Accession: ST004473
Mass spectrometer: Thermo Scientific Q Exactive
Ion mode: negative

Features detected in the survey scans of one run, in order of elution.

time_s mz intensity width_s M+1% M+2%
226 74.024 3.6e4 15 - -
228 255.104 1.1e5 8 - -
228 221.155 6.7e4 33 - -
228 220.179 6.0e4 48 - -
228 94.951 4.2e4 8 - -
229 239.202 1.0e5 32 - -
229 249.052 2.5e5 28 16 -
229 255.364 1.1e5 5 - -
229 181.077 8.5e4 13 - -
230 158.125 3.2e5 8 - -
232 157.997 2.8e5 8 - -
232 121.944 1.5e5 68 - -
232 369.301 4.5e4 26 - -
232 459.327 3.7e4 28 - -
233 225.186 1.3e5 25 20 -
233 223.029 1.1e5 43 - -
233 339.927 5.9e4 16 - -
233 683.584 5.2e4 40 - -
234 119.947 4.3e5 68 - -
234 179.035 1.5e5 25 - -
234 105.979 7.3e4 18 - -
234 160.954 6.9e4 45 - -
234 397.352 4.9e4 23 - -
234 313.079 4.8e4 19 - -
234 381.374 4.6e4 15 - -
234 346.260 3.9e4 16 - -
235 276.932 8.1e4 44 - -
235 182.989 4.3e4 43 - -
235 215.052 4.2e4 22 - -
235 357.938 3.8e4 11 - -
236 134.025 1.3e5 29 - -
236 239.060 1.3e5 27 - -
236 107.050 8.7e4 21 - -
236 133.077 4.0e4 35 - -
236 158.125 2.3e5 14 - -
236 248.973 2.0e5 73 - -
236 396.349 1.8e5 21 - -
236 161.044 8.1e4 23 - -
236 341.270 4.6e4 22 - -
237 186.104 1.6e5 67 13 -
237 81.046 1.5e5 55 - -
237 145.087 9.9e4 18 - -
237 391.289 7.2e4 16 - -
237 339.327 4.7e4 42 - -
237 145.050 4.3e4 33 - -
237 136.017 3.8e4 20 - -
238 98.949 3.1e5 16 - -
238 330.919 2.6e5 42 22 42
238 213.186 2.3e5 19 - -
238 258.921 2.1e5 39 - -
238 165.041 1.4e5 35 - -
238 100.946 1.1e5 19 - -
238 205.160 1.0e5 28 - -
238 367.358 9.7e4 22 35 -
238 329.923 7.3e4 39 - -
238 255.104 6.8e4 12 - -
238 328.109 6.2e4 9 - -
238 337.311 5.2e4 21 - -
238 327.180 4.1e4 20 - -
238 487.328 4.0e4 20 - -
238 110.976 1.0e5 22 - -
238 213.015 9.0e4 25 - -
238 158.956 7.4e4 33 - -
238 87.003 4.3e4 14 - -
239 141.011 9.3e4 27 - -
239 161.036 5.8e4 16 - -
239 196.025 4.3e4 28 - -
239 117.004 4.0e4 45 - -
239 191.108 8.9e4 49 - -
239 401.088 7.5e4 12 - -
240 162.056 2.6e5 13 - -
240 214.109 1.1e5 8 - -
240 309.175 9.9e4 29 - -
240 173.004 9.8e4 5 - -
240 249.088 6.0e4 9 - -
240 108.046 5.5e4 14 - -
240 135.945 4.2e4 10 - -
240 243.054 3.8e4 5 - -
241 297.244 3.3e5 12 19 -
241 185.155 2.4e5 10 - -
241 393.278 2.0e5 8 18 28
241 132.082 1.9e5 7 - -
241 421.227 1.6e5 31 26 -
241 293.180 1.6e5 15 - -
241 365.247 1.5e5 8 17 44
241 203.083 1.4e5 7 - -
241 187.098 1.3e5 18 - -
241 84.009 1.2e5 9 - -
241 108.022 1.1e5 17 - -
241 512.269 9.8e4 8 22 -
241 300.114 8.5e4 5 - -
241 191.980 8.1e4 5 - -
241 248.033 7.2e4 4 - -
241 167.035 6.7e4 16 - -
241 279.164 6.6e4 27 - -
241 150.056 6.4e4 13 - -
241 181.992 6.4e4 21 - -
241 329.153 6.0e4 6 - -
241 215.119 5.7e4 9 - -
241 147.012 5.6e4 16 - -
241 168.030 5.6e4 50 - -
241 353.201 4.8e4 32 - -
241 241.039 4.8e4 5 - -
241 365.118 4.6e4 8 - -
241 337.206 4.4e4 29 - -
241 133.992 4.3e4 18 - -
241 395.390 4.1e4 20 - -
241 213.964 4.1e4 17 - -
241 321.211 3.8e4 26 - -
241 283.228 3.6e4 10 - -
242 217.062 4.3e5 6 - -
242 87.009 4.3e5 12 - -
242 146.025 4.1e5 24 7 -
242 173.072 2.9e5 6 - -
242 136.040 2.1e5 10 - -
242 97.965 1.4e5 8 - -
242 327.077 1.3e5 8 - -
242 295.228 1.0e5 8 - -
242 143.061 9.4e4 15 - -
242 248.080 8.1e4 19 - -
242 158.127 7.8e4 13 - -
242 131.037 6.8e4 11 - -
242 124.984 6.6e4 13 - -
242 255.197 5.5e4 7 - -
242 170.051 4.8e4 11 - -
242 141.046 4.6e4 18 - -
242 117.046 4.3e4 19 - -
242 293.213 3.7e4 7 - -
244 254.023 2.6e5 6 - -
244 299.260 1.7e5 7 - -
244 369.069 1.5e5 6 - -
244 149.061 1.5e5 7 - -
244 165.019 1.1e5 17 - -
244 227.166 7.9e4 6 - -
244 372.304 7.7e4 8 - -
244 144.035 7.6e4 6 - -
244 241.181 6.7e4 7 - -
244 131.071 6.6e4 24 - -
244 279.160 5.6e4 6 - -
244 118.066 5.6e4 12 - -
244 212.129 5.1e4 5 - -
244 189.067 5.0e4 13 - -
244 325.166 3.7e4 6 - -
245 146.061 3.6e5 7 8 -
245 214.072 2.6e5 6 - -
245 255.055 2.4e5 6 - -
245 116.051 2.3e5 9 - -
245 162.020 1.9e5 9 - -
245 93.035 1.9e5 16 - -
245 271.228 1.6e5 6 - -
245 217.043 1.6e5 6 - -
245 250.049 1.5e5 6 - -
245 165.056 1.5e5 6 - -
245 313.095 1.4e5 4 - -
245 188.035 1.2e5 6 - -
245 409.093 1.0e5 6 - -
245 128.072 8.7e4 12 - -
245 213.150 8.1e4 7 - -
245 257.052 8.1e4 7 - -
245 155.083 8.0e4 6 - -
245 187.055 6.9e4 6 - -
245 199.134 6.5e4 9 - -
245 311.223 5.7e4 6 - -
245 313.239 4.1e4 15 - -
245 168.057 4.0e4 25 - -
245 285.208 3.9e4 9 - -
245 186.067 3.8e4 6 - -
246 248.980 4.2e5 7 - -
246 329.483 4.0e5 6 - -
246 247.120 3.8e5 7 - -
246 164.035 3.7e5 6 - -
246 219.078 3.5e5 7 - -
246 301.983 3.5e5 7 - -
246 328.485 3.4e5 6 - -
246 125.946 3.3e5 9 - -
246 123.949 3.3e5 9 - -
246 303.980 2.9e5 6 - -
246 330.482 2.9e5 6 - -
246 250.977 2.6e5 7 - -
246 199.970 2.4e5 9 - -
246 462.990 2.3e5 7 35 77
246 195.089 2.3e5 6 - -
246 283.097 2.3e5 6 - -
246 246.983 2.2e5 7 - -
246 355.985 2.0e5 6 - -
246 354.986 2.0e5 6 - -
246 356.984 1.9e5 6 - -
246 106.923 1.9e5 7 - -
246 108.920 1.8e5 9 - -
246 165.078 1.8e5 7 - -
246 460.993 1.6e5 7 - -
246 299.986 1.4e5 6 - -
246 331.480 1.4e5 6 - -
246 766.540 1.4e5 9 63 -
246 327.486 1.4e5 6 - -
246 156.030 1.3e5 6 - -
246 154.051 1.1e5 6 - -
246 305.977 1.1e5 6 - -
246 91.967 1.1e5 9 - -
246 279.099 1.0e5 6 - -
246 357.982 1.0e5 6 - -
246 124.040 1.0e5 9 - -
246 183.041 1.0e5 6 - -
246 127.944 9.8e4 7 - -
246 762.509 9.6e4 7 - -
246 137.083 9.3e4 7 - -
246 332.479 9.0e4 6 - -
246 267.091 9.0e4 7 - -
246 324.136 8.8e4 9 - -
246 409.987 8.6e4 6 - -
246 358.981 8.2e4 6 - -
246 299.092 8.0e4 6 - -
246 252.974 7.9e4 6 - -
246 515.993 7.7e4 6 - -
246 407.990 7.5e4 6 - -
246 263.115 7.2e4 6 - -
246 738.508 7.0e4 6 - -
246 466.984 6.9e4 7 - -
246 178.950 6.5e4 7 - -
246 140.035 6.3e4 6 - -
246 184.052 6.2e4 10 - -
246 209.046 5.8e4 7 - -
246 187.134 5.8e4 7 - -
246 110.917 5.6e4 9 - -
246 351.218 5.3e4 9 - -
246 176.953 5.2e4 7 - -
246 215.015 4.9e4 13 - -
246 458.996 4.5e4 6 - -
246 790.540 4.2e4 6 - -
246 333.112 4.2e4 7 - -
248 106.041 4.2e5 53 6 -
248 71.014 2.1e5 31 - -
248 840.532 4.4e4 6 - -
249 224.008 1.5e5 75 - -
249 169.007 1.0e5 60 - -
249 844.564 8.8e4 9 54 -
249 816.532 8.5e4 7 64 -
249 868.608 6.1e4 7 - -
249 342.080 5.5e4 9 - -
249 840.576 5.4e4 6 - -
249 107.036 3.7e4 31 - -
251 118.001 1.3e5 49 - -
251 171.004 1.0e5 54 - -
251 193.108 6.8e4 7 - -
251 154.947 4.6e4 29 - -
251 115.004 3.7e4 26 - -
252 136.892 3.8e5 18 - -
252 135.895 1.5e5 18 - -
252 210.932 1.5e5 25 - -
252 96.977 7.0e4 18 - -
252 132.900 6.4e4 18 - -
252 172.958 6.1e4 22 - -
252 99.008 5.8e4 58 - -
252 137.892 5.3e4 15 - -
252 194.906 5.2e4 21 - -
252 209.934 4.0e4 22 - -
252 74.962 3.9e4 21 - -
254 208.935 3.9e5 25 - -
254 179.038 2.2e5 68 - -
254 76.970 1.9e5 22 - -
254 187.051 1.7e5 7 - -
254 95.980 8.9e4 28 - -
254 175.001 7.0e4 104 - -
254 792.532 5.6e4 10 45 -
254 816.576 4.6e4 7 - -
254 166.984 4.2e4 44 - -
254 254.939 4.2e4 44 - -
254 300.968 4.1e4 18 - -
254 74.024 3.9e4 28 - -
254 99.009 3.8e4 59 - -
255 330.919 4.2e5 15 20 37
255 258.921 2.7e5 19 - -
255 116.004 1.8e5 70 - -
255 312.909 1.2e5 22 21 41
255 200.932 1.1e5 54 - -
255 222.011 1.0e5 78 - -
255 250.982 6.7e4 16 - -
255 257.925 6.5e4 18 - -
255 174.964 5.2e4 85 - -
255 236.033 5.1e4 13 - -
255 259.921 3.7e4 18 - -
257 181.062 2.6e5 7 - -
257 173.004 1.9e5 57 - -
257 128.999 1.5e5 44 - -
257 216.078 1.4e5 37 - -
257 276.932 1.3e5 16 - -
257 276.978 1.1e5 21 - -
257 110.899 9.4e4 56 - -
257 150.887 8.3e4 16 - -
257 152.884 7.6e4 16 - -
257 184.000 4.4e4 129 - -
257 92.957 4.4e4 38 - -
258 98.967 2.5e5 43 - -
258 130.996 1.2e5 34 - -
258 252.055 1.0e5 44 - -
258 252.942 1.0e5 97 - -
258 329.923 8.8e4 18 - -
258 182.003 4.6e4 157 - -
258 278.975 3.8e4 21 - -
260 78.986 5.3e4 6 - -
260 237.003 4.6e4 113 - -
263 531.124 1.4e5 10 26 104
263 442.144 1.4e5 10 23 31
263 405.907 8.9e4 10 - -
263 586.124 5.3e4 12 - -
263 478.121 5.1e4 9 - -
263 378.137 4.9e4 10 - -
263 92.899 4.4e4 40 - -
263 584.128 4.2e4 10 - -
263 220.971 4.1e4 43 - -
263 535.118 3.9e4 10 - -
263 480.118 3.8e4 7 - -
266 406.431 6.7e4 10 - -
267 165.041 3.8e4 56 - -
268 172.088 1.8e5 41 - -
273 124.052 2.0e5 10 - -
273 202.929 4.9e4 65 - -
274 198.935 7.8e4 60 - -
276 226.005 7.0e4 75 - -
277 219.176 3.4e5 100 - -
277 205.062 2.9e5 9 10 -
277 187.051 9.0e4 10 - -
277 241.039 5.2e4 9 - -
279 148.040 3.5e5 147 - -
285 109.041 1.8e5 43 - -
286 136.040 6.5e4 19 - -
292 158.046 2.3e5 13 - -
294 283.084 5.1e4 35 - -
295 335.125 1.9e5 23 16 -
295 184.062 9.7e4 23 - -
295 305.115 5.0e4 25 - -
296 371.102 9.0e4 21 - -
298 80.965 5.8e4 131 - -
305 118.970 4.0e4 117 - -
310 70.927 3.8e4 10 - -
313 173.004 1.2e5 28 - -
314 767.334 3.8e4 6 - -
316 757.504 5.5e4 76 - -
318 756.505 5.1e4 53 - -
320 729.005 3.6e4 38 - -
323 331.961 3.6e4 17 - -
326 70.965 4.1e4 7 - -
327 802.005 6.1e4 42 - -
332 301.108 7.6e4 26 - -
332 819.673 4.1e4 28 - -
333 703.502 4.0e4 53 - -
336 925.678 5.3e4 9 - -
336 677.999 4.6e4 57 - -
336 885.551 4.3e4 58 - -
336 639.002 3.9e4 15 - -
337 588.660 3.9e4 19 - -
337 732.998 3.7e4 45 - -
339 141.030 5.0e4 47 - -
339 70.927 4.5e4 10 - -
340 179.038 8.7e4 61 - -
340 728.006 4.0e4 34 - -
342 661.328 5.2e4 19 - -
343 982.011 3.9e4 22 - -
343 919.506 3.7e4 19 - -
345 371.102 9.0e4 26 - -
348 335.125 1.5e5 31 20 -
349 947.008 6.2e4 45 - -
349 606.994 3.9e4 19 - -
351 333.110 3.8e4 41 - -
354 328.479 3.8e4 9 - -
356 759.500 4.1e4 86 - -
358 511.999 4.9e4 38 - -
358 661.996 3.6e4 16 - -
359 392.319 4.7e4 22 - -
359 755.506 3.9e4 14 - -
359 349.997 3.7e4 19 - -
361 758.502 4.9e4 77 - -
362 109.041 4.4e4 14 - -
364 841.335 5.8e4 35 - -
364 379.491 5.0e4 22 - -
364 924.347 4.6e4 22 - -
365 372.304 6.8e4 119 - -
365 978.682 4.9e4 42 - -
365 355.485 4.6e4 95 - -
365 764.007 3.9e4 17 - -
365 367.244 3.7e4 90 - -
366 676.002 5.5e4 51 - -
366 919.508 4.2e4 9 - -
366 835.509 3.8e4 13 - -
368 728.006 5.8e4 59 - -
368 799.343 4.7e4 27 - -
368 942.680 4.6e4 12 - -
368 533.659 4.4e4 17 - -
368 732.998 4.4e4 19 - -
369 534.990 5.8e4 17 - -
369 585.998 4.7e4 20 - -
369 769.332 4.0e4 12 - -
369 915.513 3.9e4 16 - -
371 918.508 6.8e4 57 - -
371 411.318 6.7e4 30 - -
371 819.672 4.5e4 29 - -
371 567.000 4.5e4 61 - -
371 494.484 4.5e4 41 - -
371 839.671 4.5e4 17 - -
372 929.008 5.1e4 14 - -
